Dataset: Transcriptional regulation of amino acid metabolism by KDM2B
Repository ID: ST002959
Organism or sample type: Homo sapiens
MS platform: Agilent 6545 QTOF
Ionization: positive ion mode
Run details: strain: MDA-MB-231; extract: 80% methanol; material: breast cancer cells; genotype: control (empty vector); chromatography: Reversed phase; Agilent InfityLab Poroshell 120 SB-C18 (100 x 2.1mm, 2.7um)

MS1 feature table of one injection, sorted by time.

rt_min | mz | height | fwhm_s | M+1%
18.89 | 133.9590 | 5.3e5 | 53 | -
18.89 | 139.9628 | 4.2e5 | 44 | -
18.89 | 219.1850 | 3.9e5 | 34 | -
18.90 | 246.8612 | 3.9e5 | 37 | -
18.91 | 130.9625 | 1.4e6 | 50 | -
18.91 | 152.0083 | 1.0e6 | 43 | -
18.91 | 287.8879 | 7.9e5 | 37 | -
18.91 | 126.9813 | 5.0e5 | 25 | -
18.91 | 88.9687 | 4.3e5 | 53 | -
18.91 | 266.2220 | 1.7e5 | 23 | -
18.92 | 129.1385 | 6.1e5 | 28 | -
18.92 | 231.1847 | 4.7e5 | 29 | -
18.92 | 249.1953 | 3.2e5 | 16 | -
18.92 | 278.2217 | 2.0e5 | 17 | -
18.92 | 112.1121 | 1.8e5 | 25 | -
18.93 | 218.1645 | 8.8e5 | 29 | -
18.93 | 135.9815 | 3.2e5 | 15 | -
18.93 | 198.0140 | 2.8e5 | 34 | -
18.93 | 244.1803 | 2.4e5 | 27 | -
18.93 | 277.8906 | 2.0e5 | 12 | -
18.93 | 224.0337 | 1.9e5 | 23 | -
18.93 | 238.2271 | 1.8e5 | 14 | -
18.95 | 296.8978 | 7.6e5 | 46 | -
18.95 | 145.9895 | 7.0e5 | 83 | -
18.95 | 378.8119 | 6.8e5 | 31 | -
18.95 | 276.8924 | 6.6e5 | 36 | -
18.95 | 230.9342 | 3.7e5 | 48 | -
18.96 | 216.9554 | 4.2e5 | 36 | -
18.96 | 139.0541 | 3.8e5 | 33 | -
18.96 | 279.8896 | 3.2e5 | 31 | -
18.96 | 196.1803 | 2.5e5 | 27 | -
18.96 | 208.1800 | 2.3e5 | 24 | -
18.97 | 144.9819 | 4.4e5 | 22 | -
18.97 | 210.1958 | 4.3e5 | 27 | -
18.98 | 312.9138 | 4.4e5 | 49 | -
18.98 | 98.0966 | 2.1e5 | 22 | -
18.99 | 192.0080 | 1.0e6 | 44 | -
18.99 | 192.1570 | 7.6e5 | 29 | -
18.99 | 182.1646 | 3.3e5 | 25 | -
18.99 | 350.8174 | 3.1e5 | 29 | -
18.99 | 230.1646 | 3.0e5 | 29 | -
18.99 | 224.2112 | 2.4e5 | 23 | -
18.99 | 217.1693 | 2.1e5 | 29 | -
19.00 | 179.1539 | 7.3e5 | 18 | -
19.01 | 100.9318 | 3.9e5 | 50 | -
19.03 | 295.9272 | 1.4e6 | 40 | -
19.03 | 205.1693 | 3.9e5 | 29 | -
19.03 | 304.9269 | 2.8e5 | 38 | -
19.03 | 293.9317 | 2.6e5 | 40 | -
19.04 | 205.9872 | 1.0e6 | 46 | -
19.04 | 193.1694 | 5.7e5 | 30 | -
19.04 | 395.8147 | 4.4e5 | 38 | -
19.04 | 332.6564 | 3.5e5 | 18 | -
19.04 | 234.1959 | 3.1e5 | 24 | -
19.05 | 165.1381 | 2.6e5 | 22 | -
19.05 | 280.8875 | 2.1e5 | 32 | -
19.05 | 198.1959 | 1.8e5 | 23 | -
19.06 | 145.1694 | 1.2e6 | 31 | -
19.06 | 161.1645 | 2.9e5 | 29 | -
19.06 | 260.2114 | 2.0e5 | 24 | -
19.06 | 497.4781 | 2.0e5 | 25 | -
19.07 | 228.1487 | 2.5e5 | 22 | -
19.08 | 194.1171 | 3.9e5 | 42 | -
19.09 | 331.9881 | 1.3e6 | 26 | -
19.09 | 246.1959 | 4.4e5 | 34 | -
19.09 | 188.2114 | 4.1e5 | 21 | -
19.09 | 163.1227 | 2.2e5 | 18 | -
19.09 | 134.0962 | 1.9e5 | 25 | -
19.13 | 332.3225 | 8.7e5 | 32 | -
19.13 | 148.1115 | 2.6e5 | 26 | -
19.13 | 239.9918 | 2.1e5 | 39 | -
19.14 | 98.9844 | 1.4e6 | 67 | -
19.14 | 249.2429 | 5.9e5 | 29 | 23
19.14 | 249.4933 | 4.0e5 | 25 | -
19.14 | 203.1534 | 3.0e5 | 28 | -
19.16 | 127.0343 | 3.2e5 | 29 | -
19.18 | 182.0229 | 9.0e5 | 40 | -
19.25 | 87.0920 | 1.8e5 | 10 | -
19.27 | 87.0808 | 1.8e5 | 9 | -
19.29 | 364.7965 | 1.9e5 | 10 | -
19.34 | 299.8773 | 1.7e5 | 39 | -
19.35 | 205.0025 | 4.2e5 | 74 | -
19.35 | 125.0388 | 4.2e5 | 84 | -
19.37 | 210.9893 | 3.0e5 | 69 | -
19.37 | 199.1797 | 2.6e5 | 93 | -
19.39 | 272.9164 | 8.4e5 | 67 | -
19.39 | 153.0333 | 2.9e5 | 58 | -
19.40 | 194.0070 | 5.8e5 | 62 | -
19.40 | 123.0550 | 4.8e5 | 47 | -
19.43 | 149.9971 | 3.0e5 | 56 | -
19.46 | 309.9061 | 9.0e5 | 49 | -
19.47 | 171.0331 | 7.4e5 | 67 | -
19.47 | 294.9190 | 6.2e5 | 36 | -
19.50 | 281.9108 | 3.6e5 | 52 | -
19.53 | 185.9735 | 3.2e5 | 56 | -
19.58 | 168.0074 | 2.2e5 | 54 | -
19.58 | 119.9866 | 2.1e5 | 34 | -
19.68 | 172.0320 | 6.5e5 | 51 | -
19.77 | 553.4108 | 2.6e5 | 56 | -
19.77 | 576.3857 | 2.2e5 | 63 | -
19.79 | 308.8983 | 2.6e5 | 64 | -
19.80 | 159.1124 | 9.4e5 | 90 | -
19.86 | 271.9083 | 2.2e5 | 72 | -
20.11 | 186.0114 | 1.9e5 | 69 | -
20.12 | 445.4608 | 1.9e5 | 175 | -
20.18 | 109.1013 | 2.0e5 | 4 | -
20.20 | 90.0553 | 1.7e5 | 20 | -
20.35 | 100.1122 | 3.6e5 | 6 | -
20.49 | 100.0759 | 3.6e5 | 23 | -
20.50 | 159.0127 | 1.0e6 | 64 | -
20.68 | 199.1688 | 1.7e5 | 8 | -
20.89 | 100.0759 | 3.6e5 | 13 | -
21.06 | 104.1071 | 8.7e5 | 27 | -
21.06 | 162.9683 | 2.2e5 | 6 | -
21.11 | 100.1122 | 4.0e5 | 19 | -
21.22 | 162.9683 | 2.6e5 | 25 | -
21.29 | 412.4323 | 2.5e5 | 29 | -
21.30 | 100.0759 | 3.6e5 | 9 | -
21.57 | 100.0759 | 3.9e5 | 8 | -
21.61 | 100.1122 | 4.0e5 | 20 | -
21.63 | 412.4045 | 2.1e5 | 11 | -
21.70 | 412.4322 | 2.1e5 | 6 | -
21.78 | 412.4045 | 2.1e5 | 7 | -
21.88 | 100.0759 | 3.7e5 | 32 | -
21.93 | 412.4323 | 2.1e5 | 13 | -
21.98 | 199.1796 | 1.9e5 | 18 | -
22.42 | 199.1796 | 2.2e5 | 39 | -
22.45 | 412.4322 | 2.3e5 | 101 | -
22.47 | 100.1122 | 4.7e5 | 29 | -
22.48 | 149.0957 | 2.4e5 | 7 | -
22.71 | 149.0957 | 2.2e5 | 8 | -
22.74 | 99.0442 | 2.1e5 | 8 | -
22.94 | 412.4045 | 1.7e5 | 5 | -
23.12 | 99.0442 | 1.9e5 | 13 | -
23.16 | 148.9759 | 2.3e5 | 13 | -
23.30 | 149.0957 | 2.3e5 | 13 | -
23.35 | 99.0442 | 1.9e5 | 4 | -
23.44 | 99.0442 | 1.8e5 | 7 | -
23.49 | 98.9844 | 2.0e5 | 8 | -
23.62 | 199.1685 | 1.8e5 | 9 | -
23.70 | 99.0442 | 2.1e5 | 24 | -
23.85 | 412.4322 | 2.0e5 | 28 | -
24.11 | 100.0759 | 4.1e5 | 108 | -
24.25 | 99.0442 | 2.0e5 | 15 | -
24.31 | 98.9844 | 2.1e5 | 11 | -
24.40 | 99.0442 | 1.9e5 | 5 | -
24.46 | 136.0614 | 1.9e5 | 5 | -
24.59 | 100.1122 | 5.3e5 | 24 | -
24.61 | 176.0928 | 2.0e5 | 24 | -
24.62 | 102.0916 | 7.3e5 | 7 | -
24.64 | 99.0442 | 2.0e5 | 27 | -
24.71 | 412.4046 | 1.9e5 | 14 | -
24.74 | 199.1798 | 2.2e5 | 45 | -
24.80 | 102.1279 | 7.0e5 | 6 | -
25.61 | 199.1689 | 1.9e5 | 27 | -
25.80 | 199.1796 | 1.9e5 | 6 | -
26.10 | 102.1279 | 6.9e5 | 92 | -
26.37 | 199.1797 | 1.9e5 | 27 | -
26.40 | 102.0915 | 7.0e5 | 17 | -
26.79 | 102.1279 | 6.4e5 | 9 | -
26.84 | 102.0915 | 6.5e5 | 11 | -
26.95 | 102.1278 | 6.8e5 | 24 | -
27.64 | 102.1279 | 7.5e5 | 59 | -
28.35 | 102.0915 | 6.4e5 | 8 | -
28.76 | 102.1279 | 6.6e5 | 37 | -
28.96 | 102.0915 | 6.5e5 | 5 | -
29.01 | 199.1688 | 1.8e5 | 24 | -
29.21 | 102.1278 | 6.4e5 | 29 | -
29.35 | 102.0915 | 6.4e5 | 6 | -
